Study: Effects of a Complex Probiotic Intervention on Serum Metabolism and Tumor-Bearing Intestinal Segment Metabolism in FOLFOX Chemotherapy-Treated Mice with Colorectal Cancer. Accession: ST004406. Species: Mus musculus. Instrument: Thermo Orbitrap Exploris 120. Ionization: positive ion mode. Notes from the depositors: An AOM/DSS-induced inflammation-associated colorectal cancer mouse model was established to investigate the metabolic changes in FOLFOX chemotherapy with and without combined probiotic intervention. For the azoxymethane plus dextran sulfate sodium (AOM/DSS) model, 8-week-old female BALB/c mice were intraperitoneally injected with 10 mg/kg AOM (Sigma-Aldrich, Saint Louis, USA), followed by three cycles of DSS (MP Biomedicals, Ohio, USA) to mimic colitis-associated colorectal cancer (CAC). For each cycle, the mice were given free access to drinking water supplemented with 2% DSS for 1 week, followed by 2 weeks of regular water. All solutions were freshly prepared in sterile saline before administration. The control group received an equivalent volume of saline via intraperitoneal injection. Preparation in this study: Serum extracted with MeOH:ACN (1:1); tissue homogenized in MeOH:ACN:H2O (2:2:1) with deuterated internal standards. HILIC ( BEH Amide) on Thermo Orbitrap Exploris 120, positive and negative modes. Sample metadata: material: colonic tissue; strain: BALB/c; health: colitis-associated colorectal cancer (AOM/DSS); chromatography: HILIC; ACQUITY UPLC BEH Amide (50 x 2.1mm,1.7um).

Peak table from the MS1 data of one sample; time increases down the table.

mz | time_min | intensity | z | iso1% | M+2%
215.965 | 3.84 | 2.5e5 | - | - | -
299.160 | 3.85 | 1.6e6 | 1 | 15 | -
162.076 | 3.85 | 1.3e6 | - | - | -
487.263 | 3.85 | 1.0e6 | - | - | -
324.097 | 3.85 | 9.4e5 | - | - | -
175.108 | 3.85 | 8.7e5 | - | - | -
156.102 | 3.85 | 8.6e5 | - | - | -
258.144 | 3.85 | 7.0e5 | - | - | -
246.134 | 3.85 | 4.8e5 | - | - | -
232.118 | 3.85 | 3.2e5 | - | - | -
206.152 | 3.85 | 3.1e5 | - | - | -
291.077 | 3.85 | 3.0e5 | - | - | -
327.191 | 3.85 | 2.5e5 | - | - | -
331.209 | 3.87 | 2.9e6 | 1 | 14 | -
280.035 | 3.87 | 2.5e6 | - | - | -
220.118 | 3.87 | 1.9e6 | - | - | -
430.205 | 3.87 | 1.2e6 | 1 | 19 | -
303.130 | 3.87 | 1.0e6 | - | - | -
330.073 | 3.87 | 8.6e5 | - | - | -
286.043 | 3.87 | 8.3e5 | - | - | -
320.056 | 3.87 | 7.1e5 | - | - | -
389.215 | 3.87 | 5.2e5 | - | - | -
245.150 | 3.87 | 4.6e5 | - | - | -
615.321 | 3.87 | 4.0e5 | - | - | -
206.055 | 3.87 | 3.4e5 | - | - | -
235.128 | 3.87 | 3.2e5 | - | - | -
352.055 | 3.87 | 3.1e5 | - | - | -
252.108 | 3.87 | 2.6e5 | - | - | -
219.097 | 3.88 | 3.3e6 | - | - | -
295.165 | 3.88 | 1.8e6 | 1 | 18 | -
146.165 | 3.88 | 1.7e6 | 1 | 8 | -
89.107 | 3.88 | 1.5e6 | - | - | -
276.156 | 3.88 | 1.3e6 | - | - | -
401.214 | 3.88 | 8.0e5 | - | - | -
159.168 | 3.88 | 6.3e5 | - | - | -
402.209 | 3.88 | 5.4e5 | - | - | -
156.149 | 3.88 | 5.0e5 | - | - | -
417.246 | 3.88 | 4.6e5 | - | - | -
241.080 | 3.88 | 3.1e5 | - | - | -
288.106 | 3.88 | 3.1e5 | - | - | -
370.052 | 3.88 | 2.7e5 | - | - | -
347.192 | 3.88 | 2.6e5 | - | - | -
172.072 | 3.88 | 2.5e5 | - | - | -
72.081 | 3.89 | 2.3e6 | - | - | -
348.070 | 3.89 | 1.8e6 | 1 | 11 | -
248.113 | 3.89 | 1.4e6 | - | - | -
165.051 | 3.89 | 1.2e6 | - | - | -
270.145 | 3.89 | 7.8e5 | 1 | 14 | -
158.092 | 3.89 | 7.5e5 | - | - | -
278.077 | 3.89 | 5.2e5 | - | - | -
157.083 | 3.89 | 5.0e5 | - | - | -
176.122 | 3.89 | 4.9e5 | - | - | -
129.102 | 3.89 | 4.8e5 | - | - | -
107.967 | 3.89 | 3.6e5 | - | - | -
84.081 | 3.89 | 2.9e5 | - | - | -
128.953 | 3.89 | 2.9e5 | - | - | -
294.050 | 3.89 | 2.6e5 | - | - | -
496.324 | 3.89 | 2.4e5 | - | - | -
200.032 | 3.90 | 2.2e6 | - | - | -
222.014 | 3.90 | 1.1e6 | - | - | -
213.027 | 3.90 | 8.7e5 | - | - | -
243.996 | 3.90 | 8.5e5 | - | - | -
313.176 | 3.90 | 5.4e5 | - | - | -
272.161 | 3.90 | 4.7e5 | - | - | -
257.075 | 3.90 | 4.0e5 | - | - | -
227.103 | 3.90 | 3.7e5 | - | - | -
285.155 | 3.90 | 3.4e5 | - | - | -
315.176 | 3.90 | 2.5e5 | - | - | -
296.087 | 3.90 | 2.4e5 | - | - | -
235.092 | 3.91 | 2.1e6 | 1 | 9 | -
269.150 | 3.91 | 1.7e6 | - | - | -
132.102 | 3.91 | 1.3e6 | 1 | 9 | -
324.180 | 3.91 | 4.9e5 | - | - | -
304.017 | 3.92 | 2.4e6 | 1 | 7 | -
217.082 | 3.92 | 1.4e6 | - | - | -
316.150 | 3.92 | 9.7e5 | 1 | 18 | -
298.101 | 3.92 | 8.5e5 | - | - | -
319.991 | 3.92 | 8.2e5 | - | - | -
173.021 | 3.92 | 4.9e5 | - | - | -
302.146 | 3.92 | 4.6e5 | - | - | -
325.999 | 3.92 | 4.0e5 | - | - | -
388.231 | 3.92 | 3.8e5 | - | - | -
346.047 | 3.92 | 2.3e5 | - | - | -
243.109 | 3.93 | 2.8e6 | 1 | 10 | -
241.129 | 3.93 | 2.3e6 | 1 | 9 | -
298.009 | 3.93 | 1.3e6 | - | - | -
106.050 | 3.93 | 1.0e6 | - | - | -
205.118 | 3.93 | 9.6e5 | - | - | -
242.042 | 3.93 | 8.6e5 | - | - | -
519.099 | 3.93 | 8.2e5 | - | - | -
218.077 | 3.93 | 7.1e5 | - | - | -
541.081 | 3.93 | 6.7e5 | - | - | -
342.166 | 3.93 | 6.1e5 | - | - | -
347.204 | 3.93 | 5.3e5 | - | - | -
389.178 | 3.93 | 4.6e5 | - | - | -
598.306 | 3.93 | 4.4e5 | 2 | 59 | -
474.267 | 3.93 | 4.3e5 | - | - | -
314.075 | 3.93 | 4.2e5 | - | - | -
563.063 | 3.93 | 4.1e5 | - | - | -
377.215 | 3.93 | 4.0e5 | - | - | -
